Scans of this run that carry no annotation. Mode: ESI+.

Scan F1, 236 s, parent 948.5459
<mzs>948.546 540.338 886.541 639.409 847.500 920.480 710.451 931.537 469.297 848.496 270.188 541.341 792.362 217.095 271.124 887.545 921.475 711.452 793.363 245.088 459.254</mzs>
<intensities>100 2 2 1 1 1 1 1 1 1 1 1 1 1 1 1 1 1 1 1 1</intensities>

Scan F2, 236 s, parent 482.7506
<mzs>432.225 451.750 482.752 452.252 432.727 325.171 360.689 387.685 452.752 423.220 433.228 473.745 383.698 388.186 378.678 325.671 368.162 460.736 361.192 423.716 412.280 442.738 474.245 338.677 72.030 379.178 443.243 351.685</mzs>
<intensities>100 88 87 53 38 37 28 24 19 17 16 15 15 13 13 12 11 11 10 10 10 9 9 8 7 7 6 6</intensities>

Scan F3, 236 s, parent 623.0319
<mzs>623.033 540.003 477.983 558.015 393.960 475.988 455.981 415.963 541.006 413.967 331.939 351.946 289.925 457.976</mzs>
<intensities>100 73 28 26 14 14 14 10 9 8 7 5 4 4</intensities>

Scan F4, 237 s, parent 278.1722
<mzs>191.057 233.110 117.029 218.085 105.027 91.008 205.075 155.052 278.173 204.067 179.056 203.060 129.032 178.048 192.063 193.073 219.089 115.014 234.112 217.077 206.079 141.034 84.033 118.033 103.011 156.056 98.931 180.060</mzs>
<intensities>100 85 70 69 59 55 52 45 40 35 34 28 28 27 26 15 14 12 12 12 10 8 7 7 7 6 6 6</intensities>

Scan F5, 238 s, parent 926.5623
<mzs>540.337 639.409 710.449 469.296 270.187 541.342 711.449 271.121 640.416 217.095 441.239 370.198 200.078 358.258 470.303 242.190 353.172 341.228 554.354 586.315 542.340 299.156 441.305 923.022 523.312 459.252 458.254 712.456</mzs>
<intensities>100 58 48 44 40 32 26 23 21 21 20 18 14 13 12 12 10 9 8 7 6 6 6 6 6 6 6 6</intensities>

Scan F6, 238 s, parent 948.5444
<mzs>948.546 229.133 439.287 183.119 227.076 317.134 946.521 383.227 482.751 301.106 201.094 229.097 689.383 888.307 439.253 898.513 286.129 101.026 243.120 906.483 226.097 357.167 170.054 564.270 683.244 540.340 256.073 259.069</mzs>
<intensities>100 8 4 3 3 3 2 2 2 2 2 2 2 2 2 2 2 2 2 2 2 2 2 2 2 2 2 2</intensities>

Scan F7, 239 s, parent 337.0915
<mzs>144.009 110.031 147.078 337.092 244.146 145.011 292.970 70.014 129.064 120.041 84.033 130.046 245.109 266.144</mzs>
<intensities>100 25 11 9 8 8 7 6 6 5 5 5 5 4</intensities>

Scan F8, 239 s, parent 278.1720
<mzs>191.058 233.111 218.085 105.027 117.030 205.075 155.052 91.008 278.173 204.067 179.056 178.049 203.059 192.063 129.031 193.072 234.113 115.014 217.076 219.087 180.060 190.049 98.931 84.033 194.970 156.055 141.034 118.032</mzs>
<intensities>100 73 64 62 58 58 42 40 32 30 28 27 23 20 20 17 11 11 10 10 9 7 6 6 6 6 5 5</intensities>

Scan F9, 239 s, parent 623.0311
<mzs>623.031 540.002 477.983 558.013 475.987 393.962 455.981 413.968 415.963 541.007 289.925 331.939 457.977 411.252 351.948 291.921 353.942</mzs>
<intensities>100 73 31 29 16 15 14 11 10 9 7 7 5 5 5 4 4</intensities>

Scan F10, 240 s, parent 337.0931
<mzs>144.009 110.029 337.091 84.034 244.143 129.064 70.015 120.041 130.049 98.932 139.088 215.959 197.949 147.081 235.108 225.067 145.014 150.031 116.945 92.998 155.055 111.035 266.141 274.955 217.108 335.174 104.009 245.107</mzs>
<intensities>100 63 31 21 19 19 17 13 9 8 8 8 8 8 7 7 7 7 7 6 6 6 6 5 5 5 5 5</intensities>

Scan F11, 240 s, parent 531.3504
<mzs>531.351 235.097 236.099 513.341 110.030 229.133 70.014 514.342 280.994 406.301 155.049</mzs>
<intensities>100 40 7 6 3 3 2 2 2 2 2</intensities>

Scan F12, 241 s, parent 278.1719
<mzs>191.057 233.110 117.029 218.084 91.008 155.053 278.173 205.074 105.027 179.055 204.066 178.048 203.060 192.063 129.032 193.072 141.035 234.113 115.013 217.075 219.089 98.932 206.079 118.033 207.092 106.031 116.946 84.033</mzs>
<intensities>100 80 58 56 50 47 38 38 36 32 28 23 23 21 20 13 11 10 10 10 9 9 7 6 6 5 5 5</intensities>

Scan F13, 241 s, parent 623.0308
<mzs>623.031 540.002 477.983 558.015 455.981 393.961 475.987 413.967 415.963 541.005 331.940 351.948 457.977 289.927</mzs>
<intensities>100 70 28 26 15 14 13 11 10 8 7 5 4 3</intensities>

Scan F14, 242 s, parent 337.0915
<mzs>110.030 144.009 337.093 244.146 84.032 70.013 215.960 120.041 129.063 292.969 147.080 197.949 111.035 116.946 313.171 235.107 197.068 195.087 335.171 152.974 83.012 217.105 274.957 335.200 170.029 254.149 276.128 233.048</mzs>
<intensities>100 59 48 42 32 31 28 25 23 21 17 15 14 12 12 11 9 9 9 8 8 8 8 8 8 8 8 7</intensities>

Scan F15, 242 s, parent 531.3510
<mzs>531.350 235.097 229.133 302.080 110.030 513.344 280.992 136.043 70.014 129.065 155.049 274.011 314.111 236.101 407.189 86.048 514.342 226.131 217.118 244.143 109.060 135.083 380.250 125.031 84.033 252.993 116.030 120.037</mzs>
<intensities>100 46 9 9 6 5 5 4 4 4 4 4 4 3 3 3 3 3 3 3 2 2 2 2 2 2 2 2</intensities>

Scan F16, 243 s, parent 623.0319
<mzs>623.032 540.003 477.983 558.013 475.987 393.960 455.980 413.968 541.007 415.964 331.939 351.947 457.975 353.944 289.924 373.953</mzs>
<intensities>100 76 27 25 18 16 15 11 9 9 7 5 5 4 4 4</intensities>

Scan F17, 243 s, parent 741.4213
<mzs>380.150 283.090 255.092 493.239 381.151 284.095 227.091 465.242 70.013 86.049 256.097 231.144 211.118 606.326 494.247 136.039 183.120 473.265</mzs>
<intensities>100 87 39 29 28 20 11 11 9 7 7 7 7 6 6 5 5 4</intensities>

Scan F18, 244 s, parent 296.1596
<mzs>142.029 183.063 115.013 184.067 143.031 120.041 296.159 110.030 98.928 194.969 134.964 116.947 112.047</mzs>
<intensities>100 60 13 13 12 7 7 6 6 5 5 5 4</intensities>

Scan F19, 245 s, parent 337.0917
<mzs>110.029 337.092 292.968 147.077 70.014 244.142 84.033 266.144 120.041 130.049 152.974 144.010 122.029 215.958 197.951 179.934 129.064 101.905 231.104 83.994 168.082 332.171 111.036 167.087 313.183 277.097 108.017 155.060</mzs>
<intensities>100 34 23 16 12 12 11 11 10 10 9 9 9 7 7 7 6 6 6 6 6 6 5 5 5 5 5 5</intensities>

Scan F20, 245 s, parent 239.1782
<mzs>93.024 98.932 91.008 116.946 134.959 107.043 163.116 79.005 105.027 152.972 147.083 121.062 133.064 119.046 95.041 81.020 109.058 203.153 164.121 105.001 106.032 98.999 92.014 108.047 135.080 94.030 110.031 194.986</mzs>
<intensities>100 77 70 66 59 52 43 41 40 33 25 23 21 16 14 11 11 9 8 8 7 6 6 5 5 5 5 4</intensities>

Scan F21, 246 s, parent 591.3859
<mzs>337.092 338.097 229.131 279.177 222.136</mzs>
<intensities>100 14 11 8 5</intensities>

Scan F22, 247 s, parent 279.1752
<mzs>105.027 191.058 219.032 233.110 201.020 91.009 218.085 98.932 155.052 116.946 205.074 178.049 117.030 203.060 194.973 179.055 279.176 192.065 204.067 234.113 212.986 176.960 134.961 129.030 84.033 206.078 141.031 152.972</mzs>
<intensities>100 82 68 66 63 58 56 40 39 37 37 37 33 28 27 26 26 24 22 16 15 15 14 14 13 13 13 12</intensities>

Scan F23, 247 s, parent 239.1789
<mzs>93.024 98.931 91.008 107.043 134.960 116.945 105.028 79.005 152.974 133.064 121.063 163.117 81.023 119.046 105.002 147.082 95.040 99.000 94.030 95.005 70.999 109.061 76.988 108.045 80.010 131.051</mzs>
<intensities>100 78 75 45 43 37 31 23 21 21 21 20 17 15 15 14 12 11 10 9 8 8 5 4 4 4</intensities>

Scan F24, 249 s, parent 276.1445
<mzs>132.995 104.010 150.025 152.109 98.932 228.138 191.056 102.011 218.086 205.074 233.110 117.029 105.027 134.960 182.124 219.032 155.050 127.072 194.973 91.009 86.980 116.945 179.054 203.063 109.060 176.958 192.064 129.032</mzs>
<intensities>100 73 72 27 25 23 23 21 17 17 17 17 16 15 13 13 11 11 10 9 8 8 8 7 7 7 7 7</intensities>

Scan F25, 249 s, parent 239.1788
<mzs>98.932 93.024 91.009 116.945 134.959 105.028 152.973 107.043 163.116 79.006 133.063 121.063 95.040 147.081 203.154 94.029 105.001 119.047 81.023 194.998 161.100 119.020 76.989 175.122 194.971 158.966 157.979 136.084</mzs>
<intensities>100 73 55 51 51 35 33 21 18 18 17 16 10 10 10 9 9 9 7 7 7 7 6 6 6 6 5 5</intensities>

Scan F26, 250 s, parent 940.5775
<mzs>568.368 298.220 497.328 667.442 569.371 217.093 724.465 643.342 271.123 274.122 572.303 200.077 270.225 668.444 444.238 370.199 369.263 427.222 498.330 342.202 554.363 725.465 644.348 386.291 299.155 256.108 570.376 445.237</mzs>
<intensities>100 55 51 43 38 37 28 28 25 24 22 22 21 19 17 16 14 13 13 11 11 10 10 10 10 9 9 8</intensities>

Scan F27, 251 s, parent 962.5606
<mzs>962.562 569.369 360.178 945.537 490.761 668.447 102.013 568.369 570.390 944.560 475.189 229.132 256.157 862.520 900.550 498.337 861.513 289.134 342.221 217.100 277.095 187.077 80.984 414.240 230.091 710.353</mzs>
<intensities>100 2 2 2 1 1 1 1 1 1 1 1 1 1 1 1 1 1 1 1 1 1 1 1 1 1</intensities>

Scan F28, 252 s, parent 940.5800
<mzs>568.367 298.220 554.351 724.462 667.441 217.094 725.468 653.426 569.372 497.329 643.338 271.122 274.122 427.223 257.108 370.200 572.301 668.441 498.336 270.223 200.077 555.358 654.428 369.264 356.178 483.315 410.196 299.227</mzs>
<intensities>100 56 55 51 40 37 34 33 31 28 25 24 24 24 22 21 20 20 19 18 18 16 15 15 14 14 14 13</intensities>

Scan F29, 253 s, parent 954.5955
<mzs>568.369 667.440 738.479 497.330 298.222 569.372 739.481 370.197 668.444 217.094 441.240 200.076 271.123 369.265 498.332 459.250 270.222 386.291 299.155 669.449 586.320 740.486 353.169 299.224 570.379 458.253 342.203 551.345</mzs>
<intensities>100 72 71 39 36 31 29 29 25 24 18 18 17 12 11 9 9 8 8 7 7 7 6 6 6 5 5 4</intensities>

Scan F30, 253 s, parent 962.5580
<mzs>962.561 667.448 568.366 569.368 271.122 379.194 229.134 360.179 571.386 496.759 792.389 488.271 411.200 282.166 441.331 521.200 717.205</mzs>
<intensities>100 3 3 3 3 3 3 2 2 2 2 2 2 2 2 2 2</intensities>

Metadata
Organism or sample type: Pseudomonas fluorescens
Mass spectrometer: impact HD
Setting: growth temperature 30 C
Strain: DSM 106121
Extract: methanol
Medium: DSMZ medium 1
Project: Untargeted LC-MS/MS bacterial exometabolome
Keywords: Natural products
Accession: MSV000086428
